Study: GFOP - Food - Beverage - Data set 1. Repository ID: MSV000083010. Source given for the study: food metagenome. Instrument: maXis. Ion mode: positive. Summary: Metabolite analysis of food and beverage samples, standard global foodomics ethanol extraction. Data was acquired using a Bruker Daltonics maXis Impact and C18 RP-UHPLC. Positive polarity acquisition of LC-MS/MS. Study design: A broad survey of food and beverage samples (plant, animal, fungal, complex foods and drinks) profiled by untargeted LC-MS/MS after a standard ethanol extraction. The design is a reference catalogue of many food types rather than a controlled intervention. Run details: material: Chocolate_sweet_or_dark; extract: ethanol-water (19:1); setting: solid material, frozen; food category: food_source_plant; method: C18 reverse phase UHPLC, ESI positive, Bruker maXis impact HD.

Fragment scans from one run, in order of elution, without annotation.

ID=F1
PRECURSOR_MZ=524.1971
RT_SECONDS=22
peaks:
x=119.0495 y=6
x=123.0443 y=12
x=136.0750 y=87
x=137.0792 y=10
x=147.0433 y=11
x=165.0538 y=99
x=166.0582 y=13
x=167.0797 y=5
x=182.0807 y=100
x=183.0842 y=8
x=195.0739 y=7
x=259.0742 y=4

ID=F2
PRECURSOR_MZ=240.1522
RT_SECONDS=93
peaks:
x=86.0966 y=27
x=110.0709 y=100
x=111.0742 y=5
x=156.0770 y=92
x=157.0806 y=6
x=162.1052 y=6
x=207.1216 y=6
x=235.1188 y=13

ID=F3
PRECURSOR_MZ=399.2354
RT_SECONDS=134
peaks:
x=112.0874 y=9
x=115.0874 y=7
x=136.0761 y=11
x=140.0773 y=6
x=209.0908 y=16
x=227.1053 y=7
x=240.1426 y=6
x=251.1163 y=11
x=268.1385 y=15
x=269.1255 y=8
x=271.1788 y=8
x=286.1507 y=100
x=287.1522 y=12
x=399.2373 y=50

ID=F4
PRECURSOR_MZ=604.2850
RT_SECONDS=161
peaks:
x=112.0852 y=5
x=197.1041 y=8
x=226.0824 y=12
x=300.1353 y=5
x=305.1549 y=7
x=457.2127 y=33
x=604.2853 y=100

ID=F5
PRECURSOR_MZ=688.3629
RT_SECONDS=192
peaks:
x=189.1236 y=17
x=229.0919 y=19
x=240.1340 y=16
x=246.1467 y=12
x=258.1419 y=21
x=301.1859 y=15
x=342.1807 y=15
x=358.2101 y=12
x=360.1856 y=21
x=387.1635 y=12
x=431.2240 y=12
x=488.2448 y=23
x=575.2764 y=27
x=688.3614 y=100

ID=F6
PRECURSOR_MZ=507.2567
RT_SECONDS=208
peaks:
x=70.0667 y=6
x=86.0964 y=4
x=120.0806 y=21
x=133.0599 y=8
x=141.1008 y=5
x=155.1190 y=7
x=177.1016 y=6
x=183.1119 y=6
x=200.1388 y=37
x=201.1417 y=5
x=203.1023 y=100
x=204.1061 y=10
x=205.0967 y=15
x=280.1281 y=6

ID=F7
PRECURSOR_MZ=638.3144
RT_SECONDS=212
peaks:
x=70.0656 y=8
x=157.0974 y=6
x=229.1541 y=51
x=230.1576 y=7
x=295.1006 y=8
x=313.1144 y=7
x=326.2070 y=100
x=327.2095 y=19
x=364.1613 y=6
x=365.1477 y=8
x=382.1715 y=9
x=392.1546 y=6
x=410.1660 y=11
x=413.2426 y=7

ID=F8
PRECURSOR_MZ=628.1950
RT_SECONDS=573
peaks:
x=223.0638 y=63
x=224.0634 y=18
x=225.0449 y=29
x=266.9949 y=11
x=281.0512 y=12
x=285.0089 y=45
x=299.0616 y=47
x=300.0622 y=14
x=355.0695 y=100
x=356.0708 y=51
x=357.0671 y=18
x=359.0295 y=25
x=371.0997 y=17
x=411.3503 y=12

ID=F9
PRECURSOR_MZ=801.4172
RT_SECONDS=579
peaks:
x=184.0735 y=8
x=195.0852 y=12
x=383.3173 y=7
x=411.3487 y=11
x=467.4059 y=5
x=599.4370 y=5
x=600.4330 y=5
x=633.5062 y=100
x=634.5105 y=60
x=635.5141 y=8

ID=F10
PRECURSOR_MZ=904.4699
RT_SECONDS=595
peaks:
x=303.9874 y=9
x=305.9811 y=100
x=306.9833 y=24
x=307.9842 y=7
x=326.0504 y=7
x=433.3284 y=7
x=603.5391 y=48
x=604.5363 y=21
x=633.5082 y=59
x=634.5117 y=27
x=635.5123 y=9
x=738.5109 y=6
x=902.4926 y=6
x=904.4755 y=60

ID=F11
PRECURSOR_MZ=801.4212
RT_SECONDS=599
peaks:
x=146.9809 y=21
x=195.0851 y=5
x=383.3133 y=6
x=489.3927 y=4
x=599.5019 y=5
x=621.4855 y=19
x=622.4896 y=7
x=633.5067 y=100
x=634.5091 y=40
x=635.5119 y=7
x=745.4783 y=15
x=746.4831 y=7

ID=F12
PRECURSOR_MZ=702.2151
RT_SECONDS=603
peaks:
x=223.0638 y=41
x=225.0458 y=17
x=281.0530 y=17
x=285.0074 y=23
x=299.0606 y=33
x=300.0607 y=12
x=355.0696 y=100
x=356.0712 y=33
x=357.0657 y=13
x=359.0278 y=38
x=360.0253 y=11
x=371.1006 y=29
x=429.0919 y=17
x=633.5076 y=12

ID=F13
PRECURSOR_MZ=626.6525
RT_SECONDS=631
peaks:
x=190.9005 y=12
x=393.9706 y=7
x=413.9742 y=5
x=415.9710 y=5
x=477.9987 y=4
x=480.0003 y=6
x=541.0097 y=13
x=542.0069 y=9
x=559.0186 y=9
x=623.0312 y=100
x=624.0335 y=78
x=625.0408 y=11

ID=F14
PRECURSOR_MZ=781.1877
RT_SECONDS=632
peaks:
x=184.0735 y=100
x=781.1886 y=33

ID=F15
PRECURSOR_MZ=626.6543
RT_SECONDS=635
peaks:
x=190.9006 y=17
x=245.9368 y=4
x=289.9385 y=4
x=393.9720 y=4
x=394.9734 y=5
x=413.9822 y=6
x=456.9825 y=5
x=477.9930 y=5
x=478.9952 y=6
x=541.0128 y=7
x=542.0108 y=8
x=623.0331 y=100
x=624.0354 y=72
x=625.0453 y=7

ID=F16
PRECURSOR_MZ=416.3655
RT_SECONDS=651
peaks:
x=80.9482 y=7
x=137.0548 y=6
x=150.0701 y=13
x=151.0740 y=100
x=152.0781 y=12
x=177.0922 y=14
x=191.1059 y=14
x=416.3659 y=16

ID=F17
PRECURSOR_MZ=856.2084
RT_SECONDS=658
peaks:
x=223.0671 y=3
x=283.0214 y=6
x=285.0052 y=4
x=299.0594 y=3
x=300.0680 y=6
x=302.0610 y=4
x=355.0713 y=11
x=356.0719 y=6
x=357.0680 y=12
x=358.0682 y=6
x=359.0277 y=5
x=372.0969 y=3
x=619.5272 y=4
x=856.2070 y=100

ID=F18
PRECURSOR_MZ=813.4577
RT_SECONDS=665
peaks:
x=645.5435 y=100
x=646.5482 y=47
x=647.5547 y=11

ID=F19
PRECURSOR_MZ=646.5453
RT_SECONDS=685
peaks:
x=341.3018 y=17
x=646.5465 y=100

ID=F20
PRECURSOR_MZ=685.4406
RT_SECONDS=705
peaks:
x=158.9593 y=7
x=216.9183 y=8
x=226.9523 y=9
x=685.4362 y=100

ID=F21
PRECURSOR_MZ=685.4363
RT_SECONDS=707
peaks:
x=80.9484 y=1
x=158.9642 y=1
x=216.9231 y=1
x=685.4357 y=100

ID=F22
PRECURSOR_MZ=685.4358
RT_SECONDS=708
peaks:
x=671.4529 y=1
x=685.4356 y=100

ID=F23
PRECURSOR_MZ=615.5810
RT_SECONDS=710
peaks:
x=226.9542 y=2
x=615.5804 y=100

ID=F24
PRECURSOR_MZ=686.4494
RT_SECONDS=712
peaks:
x=135.0042 y=4
x=158.9641 y=5
x=216.9261 y=7
x=226.9524 y=8
x=670.7770 y=6
x=671.1136 y=8
x=671.4411 y=5
x=683.4492 y=5
x=686.4482 y=100

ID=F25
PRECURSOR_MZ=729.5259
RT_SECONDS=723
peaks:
x=90.9771 y=5
x=439.3811 y=22
x=440.3858 y=4
x=461.3629 y=10
x=489.3916 y=4
x=661.5389 y=100
x=662.5439 y=40
x=663.5404 y=11
x=686.4409 y=4
x=705.4643 y=5
x=706.1232 y=5

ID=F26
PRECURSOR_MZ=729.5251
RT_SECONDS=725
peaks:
x=439.3779 y=11
x=461.3617 y=9
x=661.5368 y=100
x=662.5413 y=36
x=663.5470 y=6

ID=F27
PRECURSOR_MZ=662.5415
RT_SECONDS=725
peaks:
x=183.1732 y=7
x=405.2987 y=5
x=411.3480 y=7
x=433.3275 y=5
x=434.3325 y=3
x=439.3809 y=44
x=440.3806 y=9
x=441.3856 y=4
x=461.3584 y=25
x=462.3688 y=8
x=467.4174 y=6
x=489.3911 y=8
x=517.4171 y=4
x=662.5393 y=100

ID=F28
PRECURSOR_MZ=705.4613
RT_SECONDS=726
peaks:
x=439.3794 y=17
x=690.1282 y=6
x=690.4647 y=8
x=705.4641 y=100

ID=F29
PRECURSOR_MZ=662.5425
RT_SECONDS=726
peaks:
x=95.0848 y=5
x=183.1750 y=12
x=383.3148 y=6
x=411.3500 y=10
x=433.3301 y=6
x=434.3359 y=4
x=439.3794 y=51
x=440.3819 y=12
x=461.3612 y=26
x=462.3649 y=6
x=467.4066 y=10
x=489.3922 y=4
x=495.4412 y=5
x=662.5402 y=100

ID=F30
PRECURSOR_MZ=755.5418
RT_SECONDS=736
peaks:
x=405.2938 y=7
x=521.4578 y=5
x=687.5534 y=100
x=688.5580 y=39
x=689.5628 y=15

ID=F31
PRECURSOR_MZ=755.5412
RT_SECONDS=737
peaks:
x=383.3176 y=14
x=405.3002 y=8
x=465.3965 y=7
x=521.4520 y=6
x=543.4380 y=5
x=687.5542 y=100
x=688.5582 y=53
x=689.5615 y=15

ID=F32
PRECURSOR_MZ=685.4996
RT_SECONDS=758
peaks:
x=158.9585 y=6
x=226.9552 y=8
x=617.5124 y=100
x=618.5164 y=32
x=619.5078 y=8

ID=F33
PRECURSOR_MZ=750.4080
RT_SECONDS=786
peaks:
x=158.9656 y=5
x=216.9202 y=8
x=218.9189 y=6
x=693.3398 y=5
x=709.3817 y=100
x=710.3844 y=61
x=711.3854 y=48
x=712.3811 y=22

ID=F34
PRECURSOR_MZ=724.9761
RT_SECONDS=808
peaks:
x=582.0123 y=10
x=602.0219 y=6
x=622.0300 y=5
x=681.9648 y=7
x=683.9518 y=7
x=701.9601 y=100
x=702.9633 y=9
x=703.9585 y=48
x=711.9549 y=12
x=713.9566 y=8
x=724.9758 y=8
